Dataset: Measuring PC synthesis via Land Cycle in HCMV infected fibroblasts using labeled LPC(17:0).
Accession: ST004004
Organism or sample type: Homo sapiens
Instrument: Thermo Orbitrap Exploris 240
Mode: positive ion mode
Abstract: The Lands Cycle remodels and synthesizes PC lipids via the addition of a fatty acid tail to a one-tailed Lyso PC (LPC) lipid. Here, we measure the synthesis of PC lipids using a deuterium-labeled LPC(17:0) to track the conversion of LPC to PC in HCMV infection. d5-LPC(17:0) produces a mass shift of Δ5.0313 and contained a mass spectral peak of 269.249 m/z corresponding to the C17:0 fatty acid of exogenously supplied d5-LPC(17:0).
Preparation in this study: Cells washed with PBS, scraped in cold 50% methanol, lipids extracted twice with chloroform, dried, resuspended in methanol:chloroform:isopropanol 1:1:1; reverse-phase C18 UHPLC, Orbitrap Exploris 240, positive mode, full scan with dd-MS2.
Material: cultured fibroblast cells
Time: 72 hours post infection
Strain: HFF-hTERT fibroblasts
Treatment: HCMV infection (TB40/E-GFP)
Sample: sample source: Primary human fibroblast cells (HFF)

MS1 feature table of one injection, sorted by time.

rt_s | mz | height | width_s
618 | 799.6030 | 5.6e4 | 4
618 | 1428.9979 | 5.3e4 | 11
619 | 1449.9773 | 1.0e5 | 10
619 | 724.6809 | 8.8e4 | 8
619 | 1469.0214 | 6.7e4 | 12
619 | 976.7715 | 5.3e4 | 23
620 | 1445.0214 | 1.8e5 | 11
620 | 1427.9934 | 6.0e4 | 12
621 | 729.6360 | 6.6e4 | 7
622 | 209.1172 | 4.4e5 | 17
623 | 808.7741 | 5.4e4 | 7
624 | 1433.0212 | 5.8e4 | 9
624 | 479.5186 | 1.6e5 | 4
624 | 501.5006 | 8.2e4 | 3
624 | 989.2822 | 8.0e4 | 3
624 | 750.6964 | 7.0e4 | 4
624 | 1068.3486 | 6.7e4 | 4
624 | 1070.3482 | 6.3e4 | 3
624 | 849.2526 | 5.3e4 | 4
626 | 1471.0371 | 1.4e5 | 12
626 | 521.3666 | 6.7e4 | 100
626 | 914.7560 | 5.7e4 | 21
626 | 752.6756 | 5.4e4 | 22
627 | 1475.9910 | 8.0e4 | 16
627 | 738.6602 | 5.4e4 | 5
628 | 1426.9802 | 6.1e4 | 12
629 | 1421.0215 | 1.0e5 | 12
629 | 655.5657 | 8.6e4 | 5
629 | 817.6100 | 6.8e4 | 3
629 | 888.7637 | 6.7e4 | 7
629 | 209.1172 | 4.2e5 | 9
629 | 812.6543 | 2.6e5 | 4
629 | 896.7479 | 1.5e5 | 5
629 | 795.6277 | 1.1e5 | 4
630 | 1425.9765 | 9.6e4 | 12
631 | 1422.0251 | 1.0e5 | 10
632 | 952.7725 | 7.7e4 | 21
633 | 1473.9752 | 1.1e5 | 10
633 | 914.7786 | 6.9e4 | 16
634 | 1447.0371 | 3.5e5 | 12
634 | 1451.9926 | 2.2e5 | 12
634 | 681.5811 | 1.0e5 | 4
634 | 1430.0103 | 7.0e4 | 12
634 | 1495.9565 | 5.6e4 | 13
634 | 764.6754 | 5.0e4 | 9
636 | 660.5689 | 1.8e5 | 4
636 | 796.7380 | 9.6e4 | 6
636 | 1474.9787 | 8.8e4 | 12
636 | 1026.2914 | 7.7e4 | 3
636 | 665.5244 | 7.4e4 | 4
636 | 836.7685 | 5.6e4 | 7
637 | 838.7846 | 4.1e5 | 5
637 | 759.6465 | 1.4e5 | 6
637 | 744.6627 | 8.7e4 | 4
637 | 884.7454 | 5.1e4 | 35
638 | 886.7617 | 6.2e4 | 3
639 | 1499.9876 | 5.6e4 | 11
639 | 1497.0511 | 5.3e4 | 16
639 | 1456.0220 | 5.2e4 | 19
640 | 1473.0523 | 1.7e5 | 12
640 | 902.7567 | 9.2e4 | 22
642 | 1478.0082 | 1.1e5 | 12
643 | 726.6962 | 7.9e4 | 5
644 | 1423.0364 | 7.9e4 | 13
644 | 1427.9916 | 5.9e4 | 12
645 | 759.6463 | 2.8e5 | 5
645 | 796.7379 | 1.0e5 | 5
646 | 928.7720 | 2.4e5 | 29
646 | 955.7908 | 8.8e4 | 21
647 | 824.7693 | 1.6e5 | 7
647 | 1424.0407 | 7.5e4 | 11
647 | 1499.0672 | 5.8e4 | 16
648 | 740.6759 | 1.7e5 | 6
648 | 1063.3011 | 6.5e4 | 3
649 | 752.7119 | 7.0e4 | 4
649 | 916.7948 | 5.2e4 | 28
650 | 954.7877 | 1.2e5 | 26
651 | 1450.0558 | 9.1e4 | 10
651 | 923.2709 | 6.6e4 | 3
652 | 381.2975 | 5.2e4 | 100
652 | 1455.0111 | 5.5e4 | 12
654 | 892.7374 | 3.3e5 | 5
654 | 976.8318 | 1.6e5 | 5
654 | 766.6911 | 1.3e5 | 7
654 | 897.6931 | 8.8e4 | 5
655 | 850.7848 | 1.2e5 | 7
656 | 1475.0681 | 1.7e5 | 12
656 | 1480.0236 | 8.6e4 | 13
657 | 1458.0421 | 5.9e4 | 9
659 | 1100.8109 | 1.0e5 | 4
660 | 792.7067 | 1.2e5 | 9
660 | 876.8002 | 1.1e5 | 11
661 | 209.1172 | 4.7e5 | 32
663 | 960.7800 | 6.5e4 | 3
667 | 868.7376 | 1.1e5 | 9
668 | 780.7069 | 8.1e4 | 11
670 | 1138.3201 | 1.3e5 | 4
670 | 818.7223 | 1.1e5 | 13
671 | 209.1171 | 4.9e5 | 6
671 | 964.8312 | 2.3e5 | 6
671 | 915.6822 | 1.9e5 | 5
671 | 936.8000 | 1.4e5 | 7
671 | 950.8158 | 6.4e4 | 7
671 | 899.7084 | 5.7e5 | 7
671 | 921.7642 | 8.2e4 | 6
671 | 591.5109 | 7.6e4 | 3
671 | 898.7847 | 4.9e4 | 10
672 | 866.8159 | 2.7e5 | 6
672 | 787.6782 | 1.2e5 | 6
673 | 782.7223 | 5.6e5 | 7
673 | 903.8191 | 6.5e4 | 19
673 | 824.7691 | 6.1e4 | 12
674 | 922.7635 | 3.2e5 | 5
674 | 907.7270 | 2.8e5 | 4
674 | 936.7789 | 1.4e5 | 5
674 | 901.6455 | 1.3e5 | 5
674 | 962.7949 | 7.8e4 | 4
674 | 839.7881 | 6.1e4 | 8
674 | 849.6929 | 5.0e4 | 7
675 | 950.7949 | 5.4e5 | 4
675 | 768.7067 | 4.5e5 | 5
675 | 852.8002 | 3.6e5 | 4
675 | 773.6619 | 9.5e4 | 5
675 | 806.7224 | 8.4e4 | 11
675 | 844.7376 | 1.3e5 | 18
676 | 956.8032 | 6.5e4 | 26
677 | 369.3515 | 2.2e5 | 7
677 | 720.6647 | 1.1e5 | 5
677 | 641.5265 | 1.0e5 | 5
677 | 636.5712 | 5.1e4 | 5
678 | 617.5264 | 1.3e5 | 5
680 | 370.3548 | 5.4e4 | 7
680 | 794.7222 | 6.8e5 | 6
680 | 878.8158 | 4.7e5 | 7
680 | 799.6776 | 1.9e5 | 6
680 | 1175.3291 | 1.1e5 | 3
680 | 864.8003 | 9.5e4 | 6
681 | 836.7689 | 9.0e4 | 6
681 | 551.3561 | 5.1e4 | 25
682 | 209.1171 | 4.5e5 | 8
682 | 868.7375 | 1.3e5 | 4
683 | 782.5672 | 5.7e4 | 7
684 | 442.2952 | 7.6e4 | 4
684 | 832.7376 | 6.2e4 | 11
685 | 875.7085 | 3.2e5 | 6
685 | 940.8286 | 1.8e5 | 9
685 | 912.7999 | 9.7e4 | 5
685 | 862.7843 | 7.4e4 | 8
685 | 926.8157 | 6.4e4 | 7
685 | 306.2766 | 1.2e5 | 173
685 | 891.6825 | 6.6e4 | 13
685 | 626.2331 | 5.1e4 | 77
685 | 279.2487 | 5.0e4 | 12
686 | 209.1171 | 4.6e5 | 6
686 | 890.8155 | 1.5e5 | 6
687 | 904.8312 | 5.5e5 | 8
687 | 825.6932 | 2.2e5 | 8
687 | 675.5076 | 5.1e4 | 9
687 | 863.7877 | 5.0e4 | 7
687 | 762.4567 | 4.9e4 | 11
688 | 952.8316 | 2.4e5 | 10
688 | 968.7688 | 9.7e4 | 4
688 | 867.8195 | 8.6e4 | 10
688 | 718.5304 | 6.1e4 | 39
688 | 1034.2992 | 6.0e4 | 4
688 | 969.7110 | 6.0e4 | 9
688 | 599.5032 | 5.9e4 | 12
689 | 917.6980 | 5.4e5 | 8
689 | 923.7795 | 3.1e5 | 7
689 | 970.7152 | 7.7e4 | 3
689 | 986.7019 | 6.4e4 | 6
689 | 488.3370 | 5.8e4 | 60
689 | 460.3057 | 9.8e4 | 113
689 | 210.1205 | 8.4e4 | 176
689 | 1211.8392 | 7.5e4 | 4
689 | 617.4662 | 5.3e4 | 76
689 | 858.7532 | 5.2e4 | 16
690 | 709.5314 | 1.9e5 | 5
690 | 730.6490 | 1.5e5 | 3
690 | 715.6131 | 8.7e4 | 3
690 | 426.3426 | 4.9e4 | 16
691 | 758.6801 | 2.1e5 | 4
692 | 1498.4094 | 7.1e5 | 4
692 | 924.8362 | 1.7e5 | 7
692 | 1025.9579 | 7.2e4 | 10
693 | 846.7531 | 6.8e5 | 11
693 | 930.8469 | 4.3e5 | 10
693 | 808.7379 | 2.7e5 | 7
693 | 892.8314 | 2.0e5 | 7
693 | 1004.8630 | 6.9e4 | 8
693 | 888.8008 | 6.9e4 | 13
693 | 813.6948 | 6.7e4 | 8
693 | 563.4136 | 5.6e4 | 39
694 | 851.7086 | 2.1e5 | 9
694 | 916.8318 | 1.1e5 | 8
694 | 631.5420 | 8.9e4 | 7
694 | 920.7685 | 1.4e5 | 9
696 | 638.5867 | 3.4e5 | 5
696 | 659.5160 | 1.6e5 | 5
696 | 708.6649 | 1.2e5 | 5
